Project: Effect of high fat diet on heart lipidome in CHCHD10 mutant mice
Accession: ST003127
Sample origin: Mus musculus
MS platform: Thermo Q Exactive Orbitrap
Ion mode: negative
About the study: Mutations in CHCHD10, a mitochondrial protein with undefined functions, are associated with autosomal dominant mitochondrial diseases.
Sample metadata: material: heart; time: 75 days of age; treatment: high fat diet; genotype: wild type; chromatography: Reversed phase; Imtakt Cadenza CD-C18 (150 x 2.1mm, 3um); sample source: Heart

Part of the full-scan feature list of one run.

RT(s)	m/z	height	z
921	1030.523	1.6e5	1
921	978.509	1.2e5	-
921	940.540	8.2e4	1
921	952.506	8.0e4	-
921	946.522	7.1e4	-
921	1013.496	7.0e4	-
921	975.497	6.1e4	-
921	776.524	6.0e4	-
921	1017.489	5.2e4	-
921	1092.492	4.9e4	1
921	782.535	4.8e4	1
922	766.538	2.3e5	1
922	910.521	2.2e5	-
922	206.643	6.4e4	-
922	954.507	6.2e4	1
922	1041.492	4.9e4	-
922	1040.480	4.0e4	-
922	996.513	3.6e4	-
923	979.525	1.8e5	1
923	823.551	1.3e5	-
923	1024.506	1.2e5	1
923	972.493	6.8e4	1
923	870.586	6.4e4	1
923	1046.497	5.2e4	-
923	930.491	4.3e4	-
923	1160.482	4.2e4	-
923	1004.540	3.7e4	-
925	962.535	5.0e5	1
925	858.565	3.6e5	1
925	878.532	2.5e5	1
925	912.539	2.5e5	-
925	956.518	2.2e5	1
925	820.512	1.7e5	1
925	886.516	1.5e5	1
925	1032.527	1.1e5	1
925	1047.512	8.9e4	1
925	969.493	8.2e4	1
925	974.491	8.2e4	-
925	834.566	7.7e4	-
925	1014.501	6.7e4	-
925	206.893	5.7e4	-
925	1008.528	5.1e4	-
925	976.493	5.1e4	1
925	803.555	4.8e4	-
925	947.523	4.6e4	-
925	779.487	4.4e4	-
926	913.541	3.5e5	1
926	828.481	2.0e5	-
926	790.540	1.7e5	1
926	828.645	1.2e5	-
926	828.496	7.7e4	-
926	948.522	6.5e4	-
926	943.547	5.9e4	-
926	207.143	5.6e4	-
926	967.640	5.4e4	1
926	953.509	5.1e4	-
926	1333.614	3.6e4	-
927	1166.990	3.7e4	-
928	868.532	1.4e5	-
928	774.506	8.7e4	-
930	812.548	3.8e5	1
930	686.477	7.2e4	1
930	960.533	5.5e4	-
930	879.585	4.5e4	-
930	966.544	4.4e4	-
932	1527.064	2.4e5	1
932	1575.069	1.5e5	1
932	887.431	5.7e4	-
932	880.534	5.5e4	-
932	1595.050	5.2e4	1
932	866.463	4.4e4	-
933	926.592	2.3e5	1
933	843.478	1.6e5	1
933	844.421	1.1e5	-
933	836.521	9.8e4	1
933	909.551	9.4e4	-
933	634.881	8.0e4	1
933	871.449	7.3e4	1
933	633.885	4.8e4	-
933	347.039	4.2e4	-
934	1492.012	3.0e5	1
934	875.461	2.0e5	1
934	829.463	1.6e5	-
934	1513.992	1.3e5	1
934	949.465	1.3e5	1
934	943.447	1.0e5	1
934	845.425	1.0e5	-
934	897.454	9.3e4	-
934	689.476	8.6e4	1
934	912.408	6.6e4	-
934	808.550	6.6e4	-
934	1068.669	5.7e4	-
934	965.440	3.9e4	-
934	890.439	3.7e4	-
935	763.561	4.4e5	1
935	898.467	1.5e5	1
935	865.461	1.0e5	-
935	886.432	8.7e4	-
935	847.550	7.1e4	-
935	888.437	6.2e4	-
935	908.414	5.5e4	-
935	299.919	4.9e4	-
935	1533.014	4.1e4	1
935	927.474	3.6e4	-
936	803.462	1.9e5	1
936	297.153	1.2e5	-
936	786.474	6.7e4	-
936	846.458	5.8e4	-
936	1011.436	4.2e4	-
936	937.530	3.9e4	-
937	719.465	1.8e5	1
937	1165.691	9.9e4	-
937	953.540	9.7e4	1
937	840.426	5.3e4	-
937	1069.672	4.5e4	-
937	780.551	4.4e4	-
937	870.369	4.1e4	-
937	1017.451	4.0e4	-
937	876.541	3.8e4	-
939	1263.719	9.8e4	-
939	872.493	4.5e4	-
940	897.502	6.8e4	-
940	906.550	4.5e4	-
940	970.527	4.0e4	-
940	855.548	3.6e4	-
941	838.561	4.2e5	1
941	839.503	1.6e5	1
941	939.526	1.2e5	-
941	856.498	1.2e5	-
941	748.490	1.1e5	1
941	1166.693	9.2e4	1
941	910.559	7.5e4	-
941	265.148	6.2e4	-
941	1530.996	4.6e4	1
941	948.497	4.6e4	1
941	900.537	3.7e4	-
942	832.549	2.2e5	1
942	880.511	1.6e5	1
942	860.581	1.4e5	1
942	1264.718	1.4e5	1
942	969.566	6.5e4	-
942	1509.016	5.6e4	1
942	866.591	5.1e4	1
943	916.473	5.7e4	-
943	1315.710	4.5e4	1
944	907.493	5.4e4	-
944	1500.048	4.5e4	1
944	602.891	4.4e4	-
944	778.531	4.2e4	-
946	892.466	1.6e5	1
946	966.472	9.5e4	1
946	960.453	8.4e4	1
946	312.172	8.0e4	-
946	911.499	7.8e4	1
946	914.457	6.8e4	-
946	248.922	6.6e4	-
946	882.468	6.1e4	1
946	396.146	5.7e4	-
946	931.496	5.4e4	2
946	888.453	4.4e4	1
946	896.483	3.9e4	-
946	907.437	3.9e4	-
946	982.444	3.7e4	-
946	1034.458	3.6e4	-
947	847.486	4.0e5	1
947	712.493	2.8e5	1
947	231.932	2.7e5	-
947	808.514	2.3e5	-
947	1247.724	2.3e5	1
947	1517.056	1.6e5	1
947	1539.037	1.3e5	1
947	811.499	8.5e4	-
947	970.576	7.6e4	1
947	1548.004	5.4e4	1
947	908.438	4.3e4	1
947	1183.749	4.2e4	-
947	780.480	3.9e4	-
947	973.471	3.9e4	-
948	838.519	3.2e5	-
948	843.510	3.2e5	1
948	898.484	2.9e5	1
948	821.528	2.6e5	1
948	860.493	1.6e5	1
948	825.504	1.5e5	1
948	820.468	1.2e5	1
948	1526.020	1.2e5	1
948	846.471	1.1e5	-
948	1508.090	9.9e4	1
948	851.519	8.7e4	1
948	983.457	5.9e4	-
948	1561.018	5.6e4	1
948	715.494	4.9e4	-
948	725.476	3.7e4	-
948	951.587	3.7e4	-
949	837.493	1.4e5	-
949	868.530	1.3e5	-
949	915.473	1.2e5	-
949	791.500	1.1e5	1
949	905.481	8.5e4	1
949	859.486	7.6e4	-
